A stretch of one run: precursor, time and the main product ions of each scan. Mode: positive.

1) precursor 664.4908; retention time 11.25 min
<117.0915, 639>
<175.1339, 625>
<313.1990, 445>
<380.2481, 664>
<389.2531, 706>
<409.2691, 783>
<438.2904, 640>
<447.2947, 1000>
<467.3121, 646>
<496.3340, 593>
<505.3365, 992>
<525.3569, 427>
<563.3788, 653>
<621.4198, 739>

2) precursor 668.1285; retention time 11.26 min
<117.0919, 112>
<313.1997, 72>
<380.2488, 108>
<389.2508, 156>
<409.2687, 135>
<409.7719, 74>
<438.2901, 116>
<447.2920, 166>
<467.3125, 156>
<496.3343, 86>
<505.3370, 130>
<563.3807, 115>
<621.4230, 126>
<668.1287, 1000>

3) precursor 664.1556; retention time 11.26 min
<117.0911, 539>
<175.1338, 495>
<351.2252, 423>
<380.2487, 634>
<389.2529, 954>
<409.2710, 727>
<438.2903, 924>
<438.7917, 442>
<447.2946, 1000>
<467.3103, 696>
<496.3326, 444>
<505.3370, 952>
<563.3755, 810>
<621.4213, 684>

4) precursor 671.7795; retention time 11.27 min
<174.0712, 113>
<203.0931, 83>
<209.0338, 63>
<232.1130, 100>
<249.0602, 71>
<307.1032, 81>
<365.1498, 90>
<481.2338, 77>
<621.4236, 84>
<667.7934, 106>
<668.1282, 1000>
<668.4626, 958>
<668.7959, 339>
<669.1296, 150>

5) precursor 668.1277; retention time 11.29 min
<117.0921, 97>
<331.2100, 76>
<380.2493, 83>
<389.2528, 111>
<409.2687, 121>
<438.2906, 152>
<447.2948, 163>
<467.3105, 131>
<496.3326, 71>
<505.3370, 157>
<525.3527, 71>
<563.3773, 115>
<621.4225, 115>
<668.1284, 1000>

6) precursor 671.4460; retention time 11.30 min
<174.0742, 54>
<203.0934, 48>
<209.0314, 42>
<232.1141, 54>
<249.0642, 43>
<307.1087, 36>
<563.3804, 54>
<621.4210, 56>
<667.4602, 90>
<667.7917, 833>
<668.1278, 1000>
<668.4629, 583>
<668.7976, 179>
<669.1324, 94>

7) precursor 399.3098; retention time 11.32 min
<115.9660, 89>
<116.9722, 63>
<133.9745, 52>
<147.1175, 116>
<248.0726, 74>
<264.1029, 93>
<271.1100, 73>
<324.6500, 117>
<325.1485, 61>
<344.6645, 47>
<352.6809, 317>
<353.1842, 98>
<353.6796, 114>
<399.3107, 1000>

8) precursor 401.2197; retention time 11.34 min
<115.9658, 200>
<116.9727, 132>
<147.1183, 149>
<191.1407, 143>
<246.0911, 131>
<248.0715, 261>
<264.1022, 293>
<271.1089, 149>
<324.6517, 116>
<352.6824, 884>
<353.1827, 464>
<353.6770, 261>
<354.1803, 154>
<399.3092, 1000>

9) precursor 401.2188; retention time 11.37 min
<115.9642, 138>
<116.9736, 106>
<117.9607, 97>
<133.9772, 80>
<149.9888, 58>
<191.1449, 70>
<248.0716, 97>
<264.1046, 89>
<311.9498, 60>
<352.6800, 245>
<353.1822, 133>
<353.6762, 101>
<399.2470, 58>
<399.3113, 1000>

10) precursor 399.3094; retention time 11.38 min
<115.9655, 67>
<116.9744, 54>
<117.9612, 32>
<126.9615, 32>
<248.0720, 91>
<264.1038, 68>
<265.1084, 33>
<266.0995, 29>
<328.0365, 29>
<344.6699, 48>
<352.6817, 151>
<353.1837, 65>
<353.6771, 36>
<399.3113, 1000>

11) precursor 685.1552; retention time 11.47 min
<117.0917, 336>
<175.1331, 442>
<233.1738, 355>
<380.2460, 586>
<389.2522, 726>
<409.2682, 538>
<447.2974, 1000>
<467.3102, 401>
<496.3311, 425>
<505.3378, 573>
<525.3555, 385>
<563.3803, 404>
<621.4213, 580>
<679.4663, 640>

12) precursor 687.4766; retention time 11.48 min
<186.1238, 91>
<380.2434, 125>
<389.2528, 157>
<409.2694, 102>
<438.2914, 141>
<447.2949, 170>
<467.3131, 112>
<496.3329, 158>
<505.3402, 134>
<525.3525, 110>
<563.3840, 102>
<621.4203, 148>
<679.4677, 105>
<687.4754, 1000>

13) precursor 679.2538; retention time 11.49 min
<117.0927, 98>
<175.1333, 115>
<337.1050, 536>
<338.1100, 81>
<365.1377, 1000>
<366.1396, 245>
<367.1411, 68>
<389.2497, 76>
<438.2896, 137>
<447.2933, 92>
<467.3118, 76>
<505.3338, 118>
<563.3774, 75>
<621.4189, 80>

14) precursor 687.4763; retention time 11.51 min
<380.2498, 109>
<389.2520, 168>
<409.2687, 118>
<438.2859, 114>
<447.2966, 140>
<467.3105, 95>
<467.8155, 78>
<496.3324, 130>
<505.3418, 103>
<525.3528, 77>
<563.3828, 108>
<621.4191, 132>
<679.4635, 164>
<687.4752, 1000>

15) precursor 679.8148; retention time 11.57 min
<117.0925, 189>
<175.1340, 162>
<337.1071, 363>
<351.2267, 137>
<365.1373, 1000>
<366.1391, 265>
<389.2522, 190>
<409.2677, 176>
<438.2898, 141>
<447.2924, 229>
<467.3132, 157>
<505.3363, 145>
<563.3818, 203>
<621.4226, 162>

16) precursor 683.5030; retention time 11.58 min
<117.0917, 730>
<175.1324, 521>
<186.1241, 488>
<331.2105, 476>
<389.2540, 781>
<409.2674, 476>
<438.2907, 754>
<447.2944, 686>
<467.3106, 1000>
<496.3324, 668>
<505.3348, 698>
<563.3781, 729>
<621.4240, 615>
<679.4607, 810>

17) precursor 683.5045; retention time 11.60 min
<117.0919, 598>
<175.1325, 467>
<380.2490, 435>
<389.2508, 497>
<409.2690, 630>
<438.2888, 580>
<447.2932, 1000>
<467.3112, 558>
<467.8151, 484>
<496.3318, 521>
<505.3358, 763>
<563.3816, 458>
<621.4205, 472>
<679.4611, 592>

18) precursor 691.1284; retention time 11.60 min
<174.0744, 60>
<203.0935, 59>
<209.0288, 54>
<232.1161, 75>
<249.0645, 82>
<307.1046, 61>
<539.2730, 60>
<621.4179, 80>
<679.4665, 92>
<687.1384, 137>
<687.4759, 1000>
<687.8136, 718>
<688.1423, 343>
<688.4741, 157>

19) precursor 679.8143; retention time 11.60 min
<117.0914, 362>
<337.1065, 489>
<365.1390, 1000>
<366.1427, 166>
<380.2453, 220>
<389.2551, 193>
<409.2690, 138>
<438.2897, 319>
<447.2974, 150>
<467.3089, 138>
<496.3291, 162>
<505.3424, 200>
<563.3758, 163>
<621.4207, 128>

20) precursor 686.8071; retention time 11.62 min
<117.0920, 63>
<380.2461, 64>
<389.2532, 91>
<409.2715, 103>
<438.2930, 130>
<438.7927, 64>
<447.2944, 163>
<496.3335, 86>
<505.3427, 71>
<525.3521, 63>
<563.3772, 87>
<621.4204, 100>
<679.4655, 77>
<686.8056, 1000>

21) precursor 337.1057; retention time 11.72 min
<107.0882, 94>
<131.0025, 60>
<135.1172, 60>
<143.0020, 56>
<189.0059, 67>
<335.1843, 294>
<337.1052, 1000>

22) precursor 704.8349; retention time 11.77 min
<117.0931, 112>
<157.1250, 108>
<365.1358, 1000>
<366.1418, 154>
<389.2531, 109>
<409.2661, 134>
<438.2909, 142>
<447.3002, 187>
<467.3102, 132>
<496.3335, 121>
<505.3304, 102>
<525.3499, 133>
<563.3817, 150>
<679.4710, 161>

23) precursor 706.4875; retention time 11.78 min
<186.1226, 56>
<365.1376, 542>
<366.1395, 141>
<380.2481, 73>
<389.2531, 67>
<409.2689, 57>
<438.2872, 75>
<447.2955, 125>
<467.3109, 69>
<505.3348, 79>
<525.3540, 56>
<621.4172, 90>
<679.4603, 64>
<706.4875, 1000>

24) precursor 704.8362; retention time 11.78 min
<117.0923, 149>
<365.1377, 1000>
<366.1419, 113>
<380.2502, 117>
<389.2537, 123>
<409.2676, 98>
<438.2913, 150>
<447.2950, 147>
<467.3109, 192>
<496.3328, 105>
<505.3376, 202>
<525.3653, 95>
<563.3764, 125>
<679.4659, 143>

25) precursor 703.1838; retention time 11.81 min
<117.0924, 277>
<157.1230, 241>
<365.1382, 1000>
<380.2479, 258>
<389.2533, 282>
<409.2686, 336>
<438.2900, 387>
<447.2931, 516>
<467.3129, 333>
<496.3295, 261>
<505.3360, 331>
<563.3765, 343>
<621.4189, 444>
<679.4642, 507>

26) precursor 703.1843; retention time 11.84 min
<117.0911, 365>
<175.1340, 454>
<365.1372, 1000>
<380.2462, 314>
<389.2534, 406>
<409.2666, 535>
<438.2901, 517>
<447.2946, 627>
<467.3076, 354>
<505.3415, 438>
<525.3587, 429>
<563.3755, 450>
<621.4236, 412>
<679.4617, 481>

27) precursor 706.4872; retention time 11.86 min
<117.0919, 72>
<365.1368, 249>
<366.1404, 54>
<380.2466, 61>
<389.2507, 62>
<409.2662, 64>
<438.2884, 88>
<447.2951, 73>
<467.3103, 70>
<496.3342, 52>
<505.3349, 87>
<621.4221, 56>
<679.4600, 56>
<706.4895, 1000>

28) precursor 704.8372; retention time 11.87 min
<117.0911, 307>
<365.1362, 1000>
<380.2473, 228>
<389.2537, 312>
<409.2678, 324>
<438.2891, 451>
<447.2959, 410>
<467.3096, 449>
<496.3303, 306>
<496.8365, 234>
<505.3352, 300>
<563.3821, 341>
<621.4240, 298>
<679.4603, 299>

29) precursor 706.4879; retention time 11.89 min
<117.0924, 44>
<365.1365, 229>
<366.1384, 46>
<389.2516, 54>
<409.2682, 61>
<438.2893, 82>
<447.2948, 83>
<467.3107, 60>
<467.8119, 43>
<505.3378, 52>
<563.3828, 41>
<621.4241, 56>
<679.4650, 61>
<706.4879, 1000>

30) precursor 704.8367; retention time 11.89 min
<117.0914, 305>
<175.1334, 285>
<186.1249, 320>
<365.1367, 1000>
<380.2469, 290>
<389.2517, 359>
<409.2683, 427>
<438.2862, 343>
<447.2935, 448>
<467.3102, 414>
<496.3304, 253>
<505.3354, 306>
<621.4271, 300>
<679.4579, 289>

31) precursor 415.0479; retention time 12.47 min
<105.0348, 378>
<106.0351, 36>
<149.0598, 1000>
<150.0634, 102>
<150.9834, 92>
<168.9983, 56>
<195.0090, 88>
<212.9839, 202>
<220.9851, 43>
<230.9964, 54>
<238.9993, 173>
<257.0135, 46>
<265.0154, 65>
<283.0259, 305>

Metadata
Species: Homo sapiens
Mass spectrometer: maXis
Preparation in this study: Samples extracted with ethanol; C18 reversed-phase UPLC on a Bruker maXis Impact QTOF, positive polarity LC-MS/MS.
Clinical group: healthy late preterm infant
Material: oral cavity swab
Method: C18 RP-UPLC maXis Impact positive mode
Tags: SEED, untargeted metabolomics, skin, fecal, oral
